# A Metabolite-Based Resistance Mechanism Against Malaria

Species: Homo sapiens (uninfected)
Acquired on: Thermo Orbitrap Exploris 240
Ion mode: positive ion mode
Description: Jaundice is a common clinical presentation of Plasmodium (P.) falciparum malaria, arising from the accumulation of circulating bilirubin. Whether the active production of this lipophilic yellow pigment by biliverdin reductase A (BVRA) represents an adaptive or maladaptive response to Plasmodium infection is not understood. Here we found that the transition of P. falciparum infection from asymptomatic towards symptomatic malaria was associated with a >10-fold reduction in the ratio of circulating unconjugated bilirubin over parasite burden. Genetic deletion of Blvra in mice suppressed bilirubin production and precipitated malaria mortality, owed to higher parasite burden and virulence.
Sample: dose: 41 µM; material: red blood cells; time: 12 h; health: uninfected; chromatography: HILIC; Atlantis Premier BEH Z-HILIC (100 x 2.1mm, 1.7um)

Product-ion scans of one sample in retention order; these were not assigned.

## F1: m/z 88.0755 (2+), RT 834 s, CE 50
strong (>30%): 70.0650 88.0757
medium (5-30%): 43.0179 49.2971 68.6245 69.0164 175.5629

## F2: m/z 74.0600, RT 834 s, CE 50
strong (>30%): 46.0651
medium (5-30%): 74.0602

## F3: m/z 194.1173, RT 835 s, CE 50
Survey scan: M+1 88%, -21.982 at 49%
strong (>30%): 135.0440 194.1173
medium (5-30%): 58.0652 107.0495

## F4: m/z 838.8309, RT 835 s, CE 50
strong (>30%): 110.0710 166.5122 228.4194 508.4740

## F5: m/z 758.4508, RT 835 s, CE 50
strong (>30%): 84.0806 86.0963 110.0717 120.0809 493.9459
medium (5-30%): 211.2489 625.8130 635.1271

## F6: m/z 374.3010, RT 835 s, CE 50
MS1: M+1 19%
strong (>30%): 82.8982 120.4803 148.3966 149.3038 299.9893 349.2392

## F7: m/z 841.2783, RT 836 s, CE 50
strong (>30%): 466.2775 494.2644 524.2437 542.2955 553.3052 554.3224 654.3608 655.3640 656.3632 749.4339 767.4414 768.4462 772.4239 808.4500 820.4897
medium (5-30%): 603.8091 637.3289 772.9527

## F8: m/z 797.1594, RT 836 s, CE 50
strong (>30%): 467.1848 566.3070 654.3541 724.7290 755.8373 767.4418

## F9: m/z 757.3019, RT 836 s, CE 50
strong (>30%): 609.3676 699.7554 753.0530

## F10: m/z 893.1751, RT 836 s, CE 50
strong (>30%): 446.0736

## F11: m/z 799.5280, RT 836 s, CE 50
strong (>30%): 794.4170

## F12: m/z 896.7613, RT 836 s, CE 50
strong (>30%): 767.4486

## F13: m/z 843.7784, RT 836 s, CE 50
strong (>30%): 411.4290 473.5427 590.8218 840.3920

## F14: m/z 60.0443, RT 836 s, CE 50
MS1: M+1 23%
strong (>30%): 43.0178 60.0444
weak (<5%): 40.7227 42.0338

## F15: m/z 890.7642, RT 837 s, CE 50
strong (>30%): 467.1917 553.3118 637.3323 654.3596 656.3635 767.4367 768.4470 820.4814 829.4390 854.4811
medium (5-30%): 445.2023 538.2217 554.3017 621.3514 749.4484 773.4254 795.4092 868.4573

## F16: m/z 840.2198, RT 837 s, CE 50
strong (>30%): 110.0716 120.0812 129.1025
medium (5-30%): 373.6811

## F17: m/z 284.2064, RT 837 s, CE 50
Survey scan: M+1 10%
strong (>30%): 53.9168 59.2670 64.4469 65.1171 70.4110 120.3520 183.9791 187.2910 277.3756

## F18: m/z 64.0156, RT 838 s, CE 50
strong (>30%): 40.5783 42.9299 44.4162 45.9991 46.9556 47.6918 48.6349 49.5571 51.0085 51.3917 51.6672 51.8894 53.3091 53.9747 56.9738 56.9770 58.4874 58.9252

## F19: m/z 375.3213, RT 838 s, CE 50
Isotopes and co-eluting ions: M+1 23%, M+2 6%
strong (>30%): 64.1838 71.2271 98.4334 206.9778 228.4357

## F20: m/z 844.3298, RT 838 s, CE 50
strong (>30%): 629.7791 767.4544

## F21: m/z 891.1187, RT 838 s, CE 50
strong (>30%): 467.1924 553.3108 610.3033 637.3295 654.3613 767.4450 768.4503 772.9242 791.4037 866.5019
medium (5-30%): 400.1629 526.2957

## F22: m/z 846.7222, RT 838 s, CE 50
strong (>30%): 452.5479 555.9449 561.9379 835.9954 844.0590

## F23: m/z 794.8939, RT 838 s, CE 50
strong (>30%): 254.7554 492.5495 633.3094

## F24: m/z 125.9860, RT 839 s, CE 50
strong (>30%): 108.0443
medium (5-30%): 53.0386 84.9594

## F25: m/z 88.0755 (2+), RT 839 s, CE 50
strong (>30%): 70.0651 88.0755
medium (5-30%): 43.0179 44.2885 45.1751 52.0355 71.0489 78.0396 86.4086 124.6946 148.6757 167.5136

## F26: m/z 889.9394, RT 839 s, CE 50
strong (>30%): 439.2925 637.3222 767.4540 866.5117

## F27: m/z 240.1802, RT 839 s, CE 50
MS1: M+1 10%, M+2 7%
strong (>30%): 134.0358 228.4216

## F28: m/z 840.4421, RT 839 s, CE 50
strong (>30%): 833.7994

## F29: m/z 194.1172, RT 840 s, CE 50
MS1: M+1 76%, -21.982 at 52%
strong (>30%): 58.0652 135.0440 194.1166
medium (5-30%): 107.0497

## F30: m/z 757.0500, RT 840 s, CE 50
strong (>30%): 494.9859

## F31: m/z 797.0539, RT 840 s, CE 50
strong (>30%): 481.2120 497.2181 553.3126 654.3661 767.4469
medium (5-30%): 466.2754 554.2835

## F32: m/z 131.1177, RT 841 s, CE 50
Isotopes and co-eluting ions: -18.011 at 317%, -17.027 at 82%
strong (>30%): 131.1178
medium (5-30%): 88.0762

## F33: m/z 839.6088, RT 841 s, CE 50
strong (>30%): 99.3243 109.5871 110.0712 141.6218 143.5421 147.8037 228.4228 837.3349

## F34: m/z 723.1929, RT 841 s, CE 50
strong (>30%): 84.0809 99.1048 110.0714 129.1025 180.0652 225.0145 367.7195

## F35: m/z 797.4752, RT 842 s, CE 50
strong (>30%): 554.2990 585.6021 654.3599 684.8899 767.4439

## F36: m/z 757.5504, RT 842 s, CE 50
strong (>30%): 433.5334 654.3661 747.2831 750.4463 757.5511

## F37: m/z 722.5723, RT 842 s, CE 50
strong (>30%): 84.0805 96.1705 713.0543

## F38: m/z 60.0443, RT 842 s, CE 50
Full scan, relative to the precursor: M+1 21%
strong (>30%): 43.0178 60.0444
weak (<5%): 45.9594

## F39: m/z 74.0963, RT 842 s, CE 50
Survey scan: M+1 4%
strong (>30%): 74.0964
medium (5-30%): 46.0651

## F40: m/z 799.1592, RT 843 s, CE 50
strong (>30%): 670.2594 688.8875

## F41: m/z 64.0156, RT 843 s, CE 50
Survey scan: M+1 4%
strong (>30%): 41.2251 44.7338 45.8685 47.5303

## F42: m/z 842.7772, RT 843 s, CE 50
strong (>30%): 453.2967 840.1758

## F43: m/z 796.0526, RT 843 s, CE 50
strong (>30%): 84.0807 86.0968 87.0621 110.0713 340.0865 501.5824 604.8104
medium (5-30%): 88.9651 147.8345 598.8711 604.1130

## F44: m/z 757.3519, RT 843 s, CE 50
strong (>30%): 654.3641

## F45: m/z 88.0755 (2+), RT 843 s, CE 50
strong (>30%): 70.0650 88.0756
medium (5-30%): 43.0178 71.0492 85.9067 136.0721 144.6687 150.1499

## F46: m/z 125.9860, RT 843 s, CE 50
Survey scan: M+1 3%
strong (>30%): 108.0446
medium (5-30%): 42.6674 86.8064

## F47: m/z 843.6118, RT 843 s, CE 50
strong (>30%): 481.7362 644.2351 654.3668 733.8669

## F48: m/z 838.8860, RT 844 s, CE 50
strong (>30%): 107.0615 110.0711 120.0814 187.0434 188.7849 412.0386 421.8776 660.4630

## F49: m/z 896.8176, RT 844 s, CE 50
strong (>30%): 768.4622

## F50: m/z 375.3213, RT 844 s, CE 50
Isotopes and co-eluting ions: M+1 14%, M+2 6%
strong (>30%): 89.9934 228.4275 303.0262

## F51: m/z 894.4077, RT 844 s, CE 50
strong (>30%): 604.0588 857.3170

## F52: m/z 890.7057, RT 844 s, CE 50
strong (>30%): 400.1598 524.2496 538.2280 553.3142 654.3621 655.3559 720.3912 767.4372 768.4503 772.4317 795.4076 820.4803 866.5045
medium (5-30%): 546.2581 637.3413 749.4404 790.4161 876.4995

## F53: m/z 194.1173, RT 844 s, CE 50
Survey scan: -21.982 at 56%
strong (>30%): 135.0442 194.1176
medium (5-30%): 58.0653 71.0381 107.0493

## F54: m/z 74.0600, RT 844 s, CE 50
strong (>30%): 46.0651
medium (5-30%): 74.0602

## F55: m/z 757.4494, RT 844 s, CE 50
strong (>30%): 695.1984

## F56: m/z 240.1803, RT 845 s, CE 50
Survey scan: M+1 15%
strong (>30%): 54.0952 82.2840 189.0808 228.4294

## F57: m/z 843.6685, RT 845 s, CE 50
strong (>30%): 628.6836

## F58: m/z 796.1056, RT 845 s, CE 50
strong (>30%): 2567.8950 4368.8926

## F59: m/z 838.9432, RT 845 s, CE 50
strong (>30%): 110.0715 117.1264 318.0953 331.2809 381.9668

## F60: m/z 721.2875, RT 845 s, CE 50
strong (>30%): 718.4758

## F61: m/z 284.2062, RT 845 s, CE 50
strong (>30%): 56.5839 81.6203 125.9203 228.4348

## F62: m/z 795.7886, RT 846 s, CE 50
strong (>30%): 84.0808 110.0711 129.1045 147.9010

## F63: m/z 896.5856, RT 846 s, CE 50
strong (>30%): 626.0677

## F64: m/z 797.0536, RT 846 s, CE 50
strong (>30%): 466.2728 553.2988 654.3644 655.3594 656.3616 685.3647 729.4104 767.4455 792.4308 795.0513
medium (5-30%): 424.6814

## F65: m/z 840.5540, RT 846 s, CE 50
strong (>30%): 511.4709

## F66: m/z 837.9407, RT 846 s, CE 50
strong (>30%): 106.5340 124.3676 164.5421 213.9486 228.4166 231.2527 286.5337

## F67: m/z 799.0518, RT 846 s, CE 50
strong (>30%): 407.7657

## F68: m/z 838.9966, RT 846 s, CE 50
strong (>30%): 110.0712 120.0809 195.6607

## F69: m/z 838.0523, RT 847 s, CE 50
strong (>30%): 110.0715 298.9901 328.1345 415.9746 576.4904

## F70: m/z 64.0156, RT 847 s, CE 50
strong (>30%): 51.2562 51.6064 52.7279 54.0973 56.2575

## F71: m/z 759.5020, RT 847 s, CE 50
strong (>30%): 549.9016 754.8976

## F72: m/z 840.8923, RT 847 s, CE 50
strong (>30%): 467.1887 524.2550 553.3128 636.8499 654.3589 736.3981 741.7457 767.4481 768.4454 820.4834
medium (5-30%): 417.2148 453.2078 497.2146

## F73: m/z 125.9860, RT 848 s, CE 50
strong (>30%): 84.1160 84.9599 108.0447
medium (5-30%): 57.9465

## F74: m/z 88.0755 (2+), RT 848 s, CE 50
strong (>30%): 70.0651 88.0757
medium (5-30%): 43.0179 46.0149 46.2386 50.9480 61.3207 84.2752 94.5117
